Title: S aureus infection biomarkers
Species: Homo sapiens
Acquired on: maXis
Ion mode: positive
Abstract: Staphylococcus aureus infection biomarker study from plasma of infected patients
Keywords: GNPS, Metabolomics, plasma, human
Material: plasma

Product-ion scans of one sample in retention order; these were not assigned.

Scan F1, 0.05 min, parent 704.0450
602.040 7
643.949 10
644.012 100
645.014 12

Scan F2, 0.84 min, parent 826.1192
146.058 3
188.069 44
189.072 4
205.097 10
206.097 2
622.028 100
623.032 13

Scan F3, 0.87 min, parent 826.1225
146.059 3
188.070 46
189.071 6
205.096 11
540.003 2
622.030 100
623.033 15

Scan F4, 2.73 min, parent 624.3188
393.972 4
413.977 3
455.988 4
475.993 4
477.991 6
540.005 14
541.008 2
558.017 5
622.028 100

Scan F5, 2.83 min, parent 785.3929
106.051 14
129.101 100
183.146 12
187.071 22
187.142 15
208.107 23
213.093 13
217.080 28
226.118 17
240.136 10
258.107 28
274.099 11
292.115 14
313.188 40
314.187 11
351.173 13
368.197 22
369.178 54
386.167 19
424.226 12
455.233 14
465.209 29
466.195 36
483.225 41
491.210 11
563.238 12
580.277 21
619.315 12
643.319 11
665.365 29
676.338 20
693.355 28
694.359 16
714.331 11
748.338 14
785.393 40

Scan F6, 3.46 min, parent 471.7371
86.095 17
110.069 100
130.063 12
132.099 14
159.093 41
165.072 19
169.073 29
170.062 10
173.131 15
179.090 9
195.087 12
216.098 23
224.115 8
225.094 8
228.096 8
245.186 11
246.108 8
251.133 10
262.098 7
273.120 8
278.116 8
279.127 20
296.148 75
297.149 7
298.154 9
306.119 51
307.124 14
316.128 23
324.143 99
325.150 14
339.126 7
357.146 9
386.143 7
403.160 15
435.175 28
453.186 19

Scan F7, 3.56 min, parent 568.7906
110.071 83
111.070 18
127.085 32
141.103 11
155.081 46
181.106 12
185.092 28
191.083 12
209.101 29
213.086 60
227.113 49
244.140 52
263.138 100
264.148 15
273.134 19
301.124 13
310.141 13
312.154 21
322.148 16
344.198 18
350.145 30
355.168 20
367.162 22
368.162 14
372.196 40
415.200 18
418.209 12
421.180 30
438.233 12
457.285 23
458.278 11
492.225 20
514.306 18
542.301 54
543.302 19
552.267 11

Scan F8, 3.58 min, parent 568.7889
110.070 75
111.072 15
127.085 39
155.081 46
185.089 36
195.075 18
197.124 14
209.099 35
213.087 100
214.158 13
227.113 63
235.124 16
244.138 41
262.129 14
263.137 93
273.131 24
280.139 21
310.140 41
311.147 13
312.154 26
350.144 21
352.121 19
355.170 30
367.160 17
372.201 29
393.196 13
400.194 17
415.206 14
421.188 26
443.208 13
457.287 27
464.229 13
492.223 19
498.308 13
514.306 17
542.303 51

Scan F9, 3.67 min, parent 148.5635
87.074 4
109.008 3
111.009 3
139.051 100
140.053 21

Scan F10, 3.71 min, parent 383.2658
137.068 4
142.086 4
159.075 4
221.106 100
222.106 16
247.125 13
269.057 5
321.208 4
336.165 9

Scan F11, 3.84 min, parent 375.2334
133.079 4
136.077 6
148.049 25
148.086 4
149.050 9
176.083 42
177.080 14
178.086 6
188.066 6
299.108 4
317.113 5
373.156 6
373.207 4
375.237 100

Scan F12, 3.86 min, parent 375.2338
148.048 27
148.081 9
163.084 7
176.080 49
177.082 14
188.060 6
211.072 6
256.936 5
299.135 5
375.233 100

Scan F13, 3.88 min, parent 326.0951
149.015 2
175.038 4
175.096 3
178.062 3
187.081 6
191.061 3
195.092 27
196.074 6
196.095 5
197.093 3
198.040 14
207.057 2
207.090 100
208.094 19
210.030 3
215.099 2
219.087 3
220.095 3
221.107 29
222.107 6
226.031 4
228.043 4
235.086 36
236.091 4
250.129 12
251.138 7
255.057 2
256.065 2
278.124 5
283.053 28
284.056 5
285.061 4
326.096 2

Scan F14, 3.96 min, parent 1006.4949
86.095 13
110.069 24
155.078 13
235.118 10
263.138 100
264.140 23
310.139 15
367.164 7
367.233 42
368.236 9
382.187 10
395.228 55
396.229 12
400.199 23
409.203 14
418.206 11
446.202 7
464.213 29
465.213 9
466.229 7
492.225 8
492.286 8
545.276 7
549.291 12
563.283 20
564.282 8
677.818 11
678.318 11
731.840 22
732.349 9
792.347 9
808.881 25
809.385 32
809.886 19
842.393 9
1006.489 83

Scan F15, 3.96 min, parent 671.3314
86.097 6
110.069 27
127.084 23
143.116 18
155.079 31
197.128 19
213.085 23
225.123 27
226.126 6
235.120 7
252.135 6
254.151 7
263.138 100
264.141 17
273.138 7
310.140 24
312.150 9
364.179 7
367.161 10
367.229 14
381.211 7
382.180 8
395.163 6
395.223 8
400.196 11
409.203 6
418.212 10
443.202 7
446.206 6
464.213 14
465.220 6
466.228 8
492.221 11
563.287 6
621.290 8
655.286 10

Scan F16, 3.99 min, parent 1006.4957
86.093 8
110.069 18
155.079 21
225.118 6
252.132 6
254.146 6
263.137 100
264.140 19
301.133 8
310.138 13
367.194 6
367.234 38
381.213 10
395.229 36
400.197 22
409.206 14
418.211 15
446.202 8
464.214 27
465.216 9
492.218 6
492.285 10
535.290 7
545.266 6
549.300 13
563.282 14
655.282 6
678.317 7
731.842 14
732.353 7
792.340 7
793.359 8
808.878 12
809.383 24
809.904 7
1006.499 46

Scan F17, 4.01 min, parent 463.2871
112.072 2
137.058 13
143.052 2
151.099 2
161.059 5
185.096 2
203.069 100
204.072 10
217.122 2
245.077 2
288.103 2
288.158 75
289.163 14
290.173 2
461.267 3
463.286 72

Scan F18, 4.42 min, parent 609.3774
86.097 4
96.075 4
159.180 4
180.073 6
180.100 91
181.102 7
182.080 10
213.076 6
218.953 4
228.079 4
232.965 7
255.210 4
287.141 5
301.157 5
303.166 38
304.175 8
325.142 4
358.181 6
446.891 4
609.383 100

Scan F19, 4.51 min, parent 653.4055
83.021 5
653.409 100

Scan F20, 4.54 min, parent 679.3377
192.099 100
193.104 6
194.117 7
204.100 16
218.084 8
220.092 7
264.083 46
265.094 7
266.104 10
271.206 10
301.153 41
302.143 6
317.186 11
318.924 6
327.167 15
328.184 6
343.168 35
345.181 8
357.184 6
367.163 12
385.180 5
389.172 14
390.165 8
411.151 6
429.172 6
492.241 6
554.246 6
555.261 5

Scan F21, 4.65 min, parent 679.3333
124.078 6
132.079 6
166.088 4
192.100 100
193.105 14
194.118 5
204.105 7
216.141 5
220.096 10
221.100 5
223.104 4
264.086 23
265.088 6
266.099 7
301.152 24
302.156 6
317.192 12
343.165 23
344.165 8
357.174 8
367.162 6
385.174 8
389.168 15
429.170 13
430.158 6
492.248 14
493.264 7
536.242 4
554.245 6
554.275 5
591.319 6

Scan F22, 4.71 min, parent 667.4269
101.020 8
117.071 3
187.084 9
188.070 16
189.079 4
205.095 13
232.079 4
233.093 12
257.094 4
269.089 6
270.112 4
283.095 5
287.139 4
291.095 8
293.098 6
299.107 4
315.096 22
315.134 21
316.100 9
316.141 7
333.109 7
341.116 4
395.145 4
397.123 4
425.135 13
429.147 3
443.140 22
511.206 5
512.190 4
529.204 6
622.011 4
667.422 100

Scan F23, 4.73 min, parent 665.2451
147.099 11
188.072 39
191.130 16
203.103 11
205.101 36
229.094 10
232.089 19
233.093 62
241.100 9
246.983 9
262.018 8
269.088 11
269.136 10
287.140 20
288.143 9
291.094 23
297.089 11
299.103 10
315.046 9
315.096 73
315.136 100
316.134 31
333.108 13
337.734 8
341.101 25
425.142 16
443.136 45
444.142 10
467.185 9
511.195 13
512.192 11
528.201 10
529.203 29

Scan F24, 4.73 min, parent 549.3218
156.075 5
181.069 5
184.069 8
213.126 5
232.984 11
246.978 6
368.113 6
489.306 11
549.322 100

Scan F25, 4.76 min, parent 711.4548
86.096 6
104.108 5
275.083 5
493.953 5
709.429 8
711.454 100

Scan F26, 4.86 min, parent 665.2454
147.116 7
162.048 8
162.087 7
172.074 14
187.085 12
188.070 53
205.094 23
215.073 12
229.098 26
230.098 10
232.079 12
233.089 47
241.103 9
291.093 17
315.101 55
315.132 100
316.100 20
316.139 20
333.108 23
341.114 9
425.130 17
443.145 19
444.143 8
467.201 11
470.262 11
483.200 8
488.277 15
489.285 9
493.180 9
501.212 10
506.278 8
511.202 28
512.206 11
528.204 21
529.212 21
587.214 10

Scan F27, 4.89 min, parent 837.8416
101.065 7
103.047 7
120.078 9
129.066 10
169.137 9
185.163 10
187.143 52
201.122 8
215.137 43
216.136 9
217.134 10
227.101 14
233.168 8
241.084 7
245.127 21
249.123 15
254.162 9
257.126 13
272.169 23
279.122 8
328.220 17
329.231 8
343.206 100
344.212 28
345.204 7
356.197 8
358.208 9
376.189 9
377.182 9
427.283 7
431.186 7
484.228 8
489.272 7
504.242 10
588.348 7
632.302 8

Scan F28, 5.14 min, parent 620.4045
125.991 5
204.972 3
206.968 3
248.977 4
269.937 5
274.930 5
287.948 4
289.943 5
290.926 4
291.942 4
292.926 3
329.960 4
331.954 11
333.952 3
351.959 7
353.954 4
373.964 7
391.972 3
393.972 18
395.968 4
411.981 4
413.978 10
415.972 11
444.369 5
455.986 19
457.982 6
475.992 22
477.989 39
478.984 3
495.995 3
540.007 100
541.008 10
557.961 3
558.018 31
559.022 5
620.402 4

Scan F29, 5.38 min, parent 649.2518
105.106 3
119.048 3
182.083 2
187.087 3
205.088 3
233.086 3
240.124 3
271.137 3
276.091 2
297.133 2
299.139 100
300.083 2
300.146 11
301.120 6
311.131 2
326.130 10
327.131 7
411.167 3
428.165 9
429.159 5

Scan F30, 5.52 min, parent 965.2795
101.069 14
120.079 73
129.099 23
136.074 57
137.076 9
141.101 13
169.095 36
173.094 8
173.126 17
191.100 13
201.120 15
216.096 38
219.149 11
223.108 12
229.114 8
230.112 9
234.121 15
251.101 8
270.142 29
283.142 13
287.135 9
288.154 100
289.156 11
297.151 9
311.136 12
311.167 9
377.183 8
379.161 16
400.217 10
416.216 9
440.211 30
441.218 10
537.713 11
585.760 8
594.260 14
606.284 12

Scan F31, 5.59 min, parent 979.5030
101.069 11
120.080 69
129.101 29
130.048 19
136.074 80
147.077 39
169.097 27
173.129 21
187.106 9
201.123 18
216.098 32
223.109 13
229.118 12
230.112 19
231.099 11
234.122 12
248.124 54
249.129 10
251.101 10
262.118 15
269.121 12
270.143 32
276.132 10
283.137 11
297.158 10
312.153 13
379.163 17
398.202 27
416.213 100
417.216 26
440.216 31
556.270 10
585.248 10
606.287 13
643.789 11
702.346 12

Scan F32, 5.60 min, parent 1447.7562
120.080 7
129.103 13
141.071 6
141.102 19
169.098 24
187.110 8
191.100 7
212.102 7
229.121 9
234.122 7
269.129 7
270.143 11
271.184 7
288.154 100
289.158 16
311.165 11
398.207 11
401.212 10
416.219 29
417.219 9
422.206 14
440.211 41
441.219 20
556.267 6
608.298 6
687.370 11
858.335 6
1333.813 8
1352.504 6
1361.552 11
1399.539 8
1399.919 10
1439.345 6
1443.392 8
1444.251 6
1447.745 87

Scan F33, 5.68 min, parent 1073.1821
91.053 12
101.072 14
105.065 8
120.078 45
129.101 37
136.072 30
141.063 9
187.107 100
188.109 9
199.073 7
201.122 13
216.095 24
219.150 13
220.150 8
223.105 8
229.123 13
234.130 8
247.147 12
251.105 13
262.119 9
283.140 8
288.150 11
297.154 12
299.143 7
311.178 12
382.212 13
400.217 10
422.195 8
440.220 21
441.217 11
455.231 9
511.251 11
529.269 9
606.308 8
705.352 7
748.334 8

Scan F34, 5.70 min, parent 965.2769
101.071 11
120.079 94
121.083 10
129.100 22
136.076 58
141.101 13
165.098 8
169.095 37
173.130 16
187.108 16
191.101 9
201.122 22
216.097 34
223.101 9
229.116 10
230.111 13
234.120 12
248.119 9
251.099 10
262.121 9
269.122 15
270.142 24
276.140 9
283.144 15
288.153 100
289.159 17
311.175 10
312.155 9
316.150 10
379.157 11
398.199 10
416.214 18
422.212 9
440.212 28
441.211 10
511.251 13

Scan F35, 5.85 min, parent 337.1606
127.031 6
140.041 5
169.046 6
171.030 6
178.999 10
197.009 16
215.020 15
219.022 6
233.027 8
281.093 11
289.089 6
315.070 13
337.159 100

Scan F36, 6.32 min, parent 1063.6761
104.106 18
184.073 38
483.250 3
502.329 5
520.341 100
521.344 26
522.347 4
526.330 4
542.323 7
543.326 2
544.341 95
545.345 26
546.346 4
1063.686 28

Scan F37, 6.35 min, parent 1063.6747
104.106 20
184.072 43
185.076 2
483.249 2
502.330 5
520.340 100
521.343 26
522.347 4
526.329 4
542.322 5
544.340 93
545.344 26
546.347 4
1063.676 22

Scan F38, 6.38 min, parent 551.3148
86.094 7
97.063 4
104.105 100
109.098 4
129.054 3
133.086 9
163.013 4
181.026 11
184.073 54
185.073 4
198.966 6
216.977 7
240.101 10
258.033 5
337.203 12
337.268 10
343.195 12
344.189 4
361.215 4
362.183 3
399.216 4
423.162 4
439.194 4
443.253 4
457.192 3
473.193 19
479.186 7
483.246 4
497.201 9
499.208 4
502.327 13
503.332 8
507.247 7
526.274 6
526.329 16
527.322 5

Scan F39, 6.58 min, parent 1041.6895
104.106 21
184.072 47
185.075 2
478.329 5
496.339 100
497.343 23
498.344 4
528.345 5
546.355 97
547.359 27
548.362 5
1041.690 19

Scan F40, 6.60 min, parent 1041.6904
104.106 27
184.072 67
185.076 4
258.109 2
459.248 4
478.328 6
485.263 3
496.340 100
497.343 27
498.344 5
518.324 8
519.324 2
522.354 5
528.344 5
544.336 8
545.337 2
546.356 96
547.360 27
548.362 5
1041.691 15
